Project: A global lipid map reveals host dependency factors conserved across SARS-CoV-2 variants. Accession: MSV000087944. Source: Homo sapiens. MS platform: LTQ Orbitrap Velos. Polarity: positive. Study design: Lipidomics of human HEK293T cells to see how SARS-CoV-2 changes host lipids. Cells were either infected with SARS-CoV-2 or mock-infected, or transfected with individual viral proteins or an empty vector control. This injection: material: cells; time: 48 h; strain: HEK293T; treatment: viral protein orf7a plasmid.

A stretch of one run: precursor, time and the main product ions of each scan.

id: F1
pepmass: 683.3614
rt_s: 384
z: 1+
MZ: [353.1222,353.7901,473.0405,545.4094]
RelativeIntensity: [1.00,0.04,0.13,0.13]

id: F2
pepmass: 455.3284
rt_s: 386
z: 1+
MZ: [117.0972,224.8400,317.0894,341.8087,347.2900,397.2915,423.2615,437.3015,438.3895,446.9380]
RelativeIntensity: [0.30,0.03,0.10,0.03,0.02,1.00,0.03,0.11,0.06,0.08]

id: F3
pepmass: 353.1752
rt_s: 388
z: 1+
MZ: [142.9341,163.1041,173.2185,247.2193,253.2769,279.2581,292.3562,293.3492,308.3120,335.3445]
RelativeIntensity: [1.00,0.03,0.04,0.03,0.04,0.08,0.19,0.03,0.03,0.28]

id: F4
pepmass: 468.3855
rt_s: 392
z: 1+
MZ: [104.1254,184.0410,240.1569,256.9852,258.0171,258.9012,423.3345,450.3205,451.3786,459.8322]
RelativeIntensity: [0.16,0.45,0.05,0.03,0.04,0.03,0.92,1.00,0.37,0.07]

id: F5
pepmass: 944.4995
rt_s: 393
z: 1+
MZ: [561.2952,636.3394,665.5723,706.3496,735.1259,771.5369,785.6924,832.5869,926.7718,927.4404]
RelativeIntensity: [0.19,0.29,0.24,0.19,0.18,0.20,0.40,0.17,0.49,1.00]

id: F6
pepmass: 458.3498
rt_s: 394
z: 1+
MZ: [121.0652,133.0866,165.0919,177.1130,209.1186,247.2073,291.2339,315.1816,441.3229,458.3563]
RelativeIntensity: [0.72,0.94,0.82,0.16,0.33,0.35,0.45,1.00,0.17,0.55]

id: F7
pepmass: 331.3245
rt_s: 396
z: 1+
MZ: [268.2650,269.2686,270.2717]
RelativeIntensity: [0.13,0.29,1.00]

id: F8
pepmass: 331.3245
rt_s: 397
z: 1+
MZ: [268.2906,269.2591,270.2339]
RelativeIntensity: [0.17,1.00,0.25]

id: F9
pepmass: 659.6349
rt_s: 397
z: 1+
MZ: [329.3177,330.3047,460.2589,531.1956,577.3613,579.0438,601.2477,617.9932,641.3519,642.4155]
RelativeIntensity: [0.23,0.26,0.41,0.18,0.24,0.19,0.27,0.20,1.00,0.43]

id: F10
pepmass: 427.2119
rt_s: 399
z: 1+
MZ: [129.1720,268.2832,269.2500,287.3274,296.3374,345.1666,366.3195,369.0927,381.4202,409.2937]
RelativeIntensity: [0.23,0.12,0.77,0.21,0.18,0.31,1.00,0.16,0.14,0.44]

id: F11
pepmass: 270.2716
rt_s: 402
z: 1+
MZ: [110.1144,123.1372,136.1767,142.1851,155.0745,187.1699,213.2473,234.2574,241.2240,252.2252]
RelativeIntensity: [0.26,0.35,0.20,0.24,0.43,0.21,0.62,0.14,0.65,1.00]

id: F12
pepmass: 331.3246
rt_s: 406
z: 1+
MZ: [268.2650,269.2684,270.2715]
RelativeIntensity: [0.12,0.28,1.00]

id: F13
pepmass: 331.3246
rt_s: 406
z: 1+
MZ: [268.2641,269.2818,270.2624]
RelativeIntensity: [0.20,1.00,0.89]

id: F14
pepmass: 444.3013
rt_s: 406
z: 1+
MZ: [94.8869,167.0566,235.2326,272.3215,281.7124,288.2906,312.0440,324.0682,364.1488,444.3037]
RelativeIntensity: [0.43,0.37,0.41,0.36,0.41,0.39,0.40,0.46,0.38,1.00]

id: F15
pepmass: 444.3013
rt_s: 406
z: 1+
MZ: [232.1702,252.0953,272.1873,325.3139,364.1191,368.2175,387.1762,426.2997,427.3547,435.6973]
RelativeIntensity: [0.06,0.05,0.09,0.36,0.20,0.05,0.09,0.10,1.00,0.16]

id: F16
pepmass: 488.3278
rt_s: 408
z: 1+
MZ: [229.7810,335.3364,351.7252,359.2455,370.3167,391.4427,408.4311,452.4761,470.8933,471.5124]
RelativeIntensity: [0.09,0.08,0.07,0.17,0.06,0.08,0.35,0.06,0.92,1.00]

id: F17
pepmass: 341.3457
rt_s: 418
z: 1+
MZ: [84.0722,85.0877,86.0901,108.1384,109.1131,114.0942,241.1844,267.2760,322.3705,323.3113]
RelativeIntensity: [1.00,0.42,0.04,0.03,0.03,0.24,0.03,0.11,0.18,0.08]

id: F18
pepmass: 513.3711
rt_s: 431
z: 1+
MZ: [271.3259,375.3447,452.3146,453.4238,455.3165,494.4823,495.4746,496.4719]
RelativeIntensity: [0.05,1.00,0.02,0.06,0.72,0.02,0.13,0.04]

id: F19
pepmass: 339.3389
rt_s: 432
MZ: [84.0835,109.1158,112.1333,114.0437,137.1428,247.2934,279.1076,283.3179,303.3330,322.2951]
RelativeIntensity: [1.00,0.05,0.04,0.32,0.03,0.06,0.02,0.03,0.05,0.05]

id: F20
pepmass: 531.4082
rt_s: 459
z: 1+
MZ: [104.1075,184.0541,184.0745,185.0781,186.0788,472.2834,513.3963,531.4111]
RelativeIntensity: [0.04,0.03,1.00,0.39,0.26,0.02,0.02,0.02]

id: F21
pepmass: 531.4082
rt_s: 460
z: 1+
MZ: [125.0475,184.0833,185.0856,186.0580,472.3691,511.5677,512.4651,513.4599,514.1119]
RelativeIntensity: [0.02,1.00,0.33,0.14,0.02,0.03,0.72,0.45,0.03]

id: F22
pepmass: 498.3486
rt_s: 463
MZ: [104.0351,105.0553,184.0608,185.0518,186.0282,478.3028,479.3580,480.3177,480.9568]
RelativeIntensity: [0.08,0.04,0.29,0.13,0.06,0.05,0.35,1.00,0.06]

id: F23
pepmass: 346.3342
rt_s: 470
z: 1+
MZ: [121.1416,135.1063,139.1196,149.1841,157.1530,254.3059,272.3282,286.2997,298.3493,328.3399]
RelativeIntensity: [0.18,0.33,0.09,0.12,0.27,0.63,1.00,0.29,0.33,0.19]

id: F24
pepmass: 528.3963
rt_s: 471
MZ: [104.1076,109.0154,165.1432,184.0744,230.0003,389.7752,511.3928]
RelativeIntensity: [0.49,0.02,0.02,1.00,0.02,0.02,0.24]

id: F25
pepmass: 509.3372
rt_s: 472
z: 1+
MZ: [120.9668,145.9986,164.0093,195.0036,346.3352,368.3169,466.2945,509.3334]
RelativeIntensity: [0.51,0.04,0.68,0.04,1.00,0.11,0.93,0.13]

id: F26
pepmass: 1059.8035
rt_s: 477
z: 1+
MZ: [104.1076,105.1109,184.0746,185.0780,186.0788,511.3919,512.3956,529.4025,530.4060,531.4088]
RelativeIntensity: [0.78,0.13,1.00,0.19,0.06,0.08,0.10,0.46,0.65,0.43]

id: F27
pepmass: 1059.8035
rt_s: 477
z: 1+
MZ: [511.4645,512.4609,513.4658,529.4557,530.4559,531.4420,544.4952,632.5399,633.5623,634.5401]
RelativeIntensity: [0.12,0.15,0.08,0.70,1.00,0.47,0.06,0.15,0.25,0.15]

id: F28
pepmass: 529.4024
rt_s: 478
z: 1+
MZ: [184.0733,185.0771,512.4221,513.0571]
RelativeIntensity: [1.00,0.07,0.91,0.02]

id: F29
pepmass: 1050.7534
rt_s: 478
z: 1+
MZ: [104.1076,184.0744,258.1113,504.3476,511.3917,522.3585,529.4023]
RelativeIntensity: [0.76,1.00,0.03,0.09,0.09,0.61,0.59]

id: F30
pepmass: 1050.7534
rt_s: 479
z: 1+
MZ: [504.3206,511.3621,522.3339,523.1885,529.3457,536.4015,543.4232,625.3625,632.4696,991.7357]
RelativeIntensity: [0.17,0.14,0.87,0.04,1.00,0.06,0.06,0.21,0.22,0.02]

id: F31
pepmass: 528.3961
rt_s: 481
MZ: [91.9298,104.1075,184.0743,190.8083,257.3161,346.3331,500.3187,502.3743,511.3911]
RelativeIntensity: [0.02,0.48,1.00,0.02,0.02,0.02,0.02,0.02,0.25]

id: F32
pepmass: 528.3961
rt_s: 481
MZ: [184.0652,509.5784,510.4454,511.4416]
RelativeIntensity: [0.45,0.03,1.00,0.51]

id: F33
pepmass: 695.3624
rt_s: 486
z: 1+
MZ: [393.1988,405.4144,437.4310,531.4528,571.6137,613.3691,635.3781,659.7057,677.5529,678.6156]
RelativeIntensity: [0.24,0.24,0.32,0.35,0.22,1.00,0.48,0.32,0.44,0.35]

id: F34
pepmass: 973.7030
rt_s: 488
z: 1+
MZ: [346.3261,469.3696,486.1346,487.3141,488.4621,912.6061]
RelativeIntensity: [0.12,0.18,0.04,1.00,0.03,0.04]

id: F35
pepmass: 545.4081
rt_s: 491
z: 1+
MZ: [104.1075,146.9818,179.0295,273.9787,323.9929,346.3353,485.2639,486.2692,504.3344,545.4096]
RelativeIntensity: [0.25,0.07,0.07,0.07,0.12,1.00,0.10,0.55,0.06,0.12]

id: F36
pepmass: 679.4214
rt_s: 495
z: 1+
MZ: [291.2386,301.0984,323.1880,379.2602,401.2981,402.2935,618.3649,636.5234,661.3845,662.4445]
RelativeIntensity: [0.07,0.05,0.06,0.04,0.34,0.04,0.04,0.04,0.86,1.00]

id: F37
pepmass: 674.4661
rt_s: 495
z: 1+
MZ: [544.5817,545.3201,583.4557,589.3524,599.8714,601.2332,639.4945,655.8908,657.1075,657.7300]
RelativeIntensity: [0.44,1.00,0.35,0.19,0.20,1.00,0.21,0.20,0.50,0.24]

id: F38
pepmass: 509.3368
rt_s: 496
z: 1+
MZ: [184.0649,386.3581,448.3000,466.3162,491.3486]
RelativeIntensity: [0.02,0.03,0.84,1.00,0.15]

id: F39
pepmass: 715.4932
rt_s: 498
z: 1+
MZ: [437.0434,537.2764,556.3640,647.3735,655.4128,657.0203,659.1727,661.5355,671.3223,697.6970]
RelativeIntensity: [0.53,0.39,0.48,0.52,1.00,0.39,0.41,0.44,0.56,0.72]

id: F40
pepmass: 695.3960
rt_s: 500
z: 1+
MZ: [428.8566,531.3686,535.6169,583.9366,613.4325,639.3513,649.3544,653.3298,677.1724,678.5581]
RelativeIntensity: [0.29,0.49,0.32,0.32,0.85,1.00,0.37,0.40,0.50,0.38]

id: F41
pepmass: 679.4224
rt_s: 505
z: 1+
MZ: [292.3446,401.2264,536.3531,574.2873,597.1877,618.3740,619.4756,661.4742,662.4334,663.0421]
RelativeIntensity: [0.04,0.05,0.05,0.09,0.06,0.05,0.03,0.19,1.00,0.03]

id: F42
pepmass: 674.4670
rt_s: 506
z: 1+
MZ: [504.3643,531.2962,571.3165,589.3450,592.5250,606.2684,613.3633,615.3345,631.3889,657.5352]
RelativeIntensity: [0.37,0.30,0.28,0.67,0.21,0.26,0.21,0.39,0.36,1.00]

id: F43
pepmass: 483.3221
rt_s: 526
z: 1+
MZ: [104.1134,171.1056,227.2188,239.2495,269.2586,353.2440,423.2939,424.9631,465.3466,466.3507]
RelativeIntensity: [0.12,0.15,0.99,0.14,0.14,0.15,0.19,0.15,0.41,1.00]

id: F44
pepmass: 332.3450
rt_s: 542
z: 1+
MZ: [70.0533,91.1191,129.0040,240.2317,244.2035,247.0528,264.2021,272.2614,296.3498,317.3390]
RelativeIntensity: [0.45,0.83,0.44,1.00,0.67,0.79,0.53,0.51,0.65,0.82]

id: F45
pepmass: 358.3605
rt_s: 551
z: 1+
MZ: [106.1442,138.0120,145.1190,196.2500,241.2864,268.2756,299.2454,334.8991,339.4067,340.3908]
RelativeIntensity: [0.11,0.03,0.10,0.03,0.04,0.11,0.05,0.05,1.00,0.40]

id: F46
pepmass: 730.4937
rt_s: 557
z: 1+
MZ: [489.2258,527.2355,545.1334,583.3121,600.4367,601.2589,639.4926,656.6891,695.5255,713.5677]
RelativeIntensity: [0.10,0.17,0.46,0.41,0.47,1.00,0.12,0.07,0.08,0.19]

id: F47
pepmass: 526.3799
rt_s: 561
MZ: [184.0272,185.1140,186.0436,283.3466,506.3765,507.3907,508.3922,509.4534]
RelativeIntensity: [0.33,0.14,0.05,0.02,0.03,0.71,1.00,0.04]

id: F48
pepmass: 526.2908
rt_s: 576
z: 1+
MZ: [167.9807,185.9915,465.2379,483.2486,526.2911]
RelativeIntensity: [0.24,0.02,1.00,0.04,0.88]

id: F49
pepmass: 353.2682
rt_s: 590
MZ: [281.2587,346.9140,353.2678]
RelativeIntensity: [0.01,0.01,1.00]

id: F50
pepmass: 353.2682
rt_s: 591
MZ: [193.0889,209.1377,235.2061,261.3202,271.0832,279.2813,281.2562,310.8568,335.2950,336.3750]
RelativeIntensity: [0.13,0.12,0.12,0.11,0.12,0.50,0.62,0.21,1.00,0.18]

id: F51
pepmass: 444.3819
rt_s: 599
MZ: [302.2798,356.3160,357.3741,363.2037,370.3011,386.3033,401.2312,408.4250,426.3178,427.3317]
RelativeIntensity: [0.11,0.16,0.12,0.08,0.10,1.00,0.08,0.09,0.22,0.80]

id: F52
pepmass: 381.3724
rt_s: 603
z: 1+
MZ: [107.8916,126.8784,165.0022,256.7595,277.9458,278.3432,329.1884]
RelativeIntensity: [0.58,0.60,0.63,0.63,0.65,1.00,0.88]

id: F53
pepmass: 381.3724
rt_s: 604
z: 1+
MZ: [137.0580,289.3026,293.1343,307.1746,323.2020,344.3157,345.3795,346.4072,363.3317,364.3135]
RelativeIntensity: [0.03,0.03,0.03,0.07,0.02,0.02,0.07,0.23,0.38,1.00]

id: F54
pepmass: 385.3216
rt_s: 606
MZ: [324.3277,385.3214]
RelativeIntensity: [1.00,0.90]

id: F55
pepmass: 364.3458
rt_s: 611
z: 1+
MZ: [99.0852,248.0341,253.2761,254.2231,271.2948,272.2780,289.3364,290.2970,345.2137,346.3326]
RelativeIntensity: [0.03,0.03,0.07,0.26,0.23,1.00,0.04,0.79,0.18,0.73]

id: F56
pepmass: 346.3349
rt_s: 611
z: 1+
MZ: [85.0824,121.1050,123.0260,185.1404,254.3061,286.3124,298.3604,328.2913,329.3800,330.3655]
RelativeIntensity: [0.14,0.26,0.14,0.21,0.75,0.12,0.77,1.00,0.14,0.11]

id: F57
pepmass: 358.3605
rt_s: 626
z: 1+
MZ: [138.1155,266.3267,268.3312,339.3550,340.3417]
RelativeIntensity: [0.04,0.03,0.13,1.00,0.60]

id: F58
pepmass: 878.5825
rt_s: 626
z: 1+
MZ: [527.3502,577.4422,579.5486,605.5236,637.3564,675.4221,693.0927,731.4595,749.2764,805.4588]
RelativeIntensity: [0.22,0.22,0.31,0.20,0.17,0.25,0.78,0.55,1.00,0.14]

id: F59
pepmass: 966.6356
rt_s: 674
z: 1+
MZ: [613.2065,799.5311,802.3863,837.2437,854.5983,881.2796,883.7872,893.6159,931.4100,953.3101]
RelativeIntensity: [0.40,0.47,0.34,0.35,0.37,0.77,0.54,0.54,1.00,0.54]

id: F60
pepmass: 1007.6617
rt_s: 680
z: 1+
MZ: [701.7530,840.5575,867.3604,909.6427,923.2568,925.6622,947.0601,963.5389,975.0423,989.6884]
RelativeIntensity: [0.76,0.77,0.91,0.67,0.75,0.84,1.00,0.91,0.78,0.93]
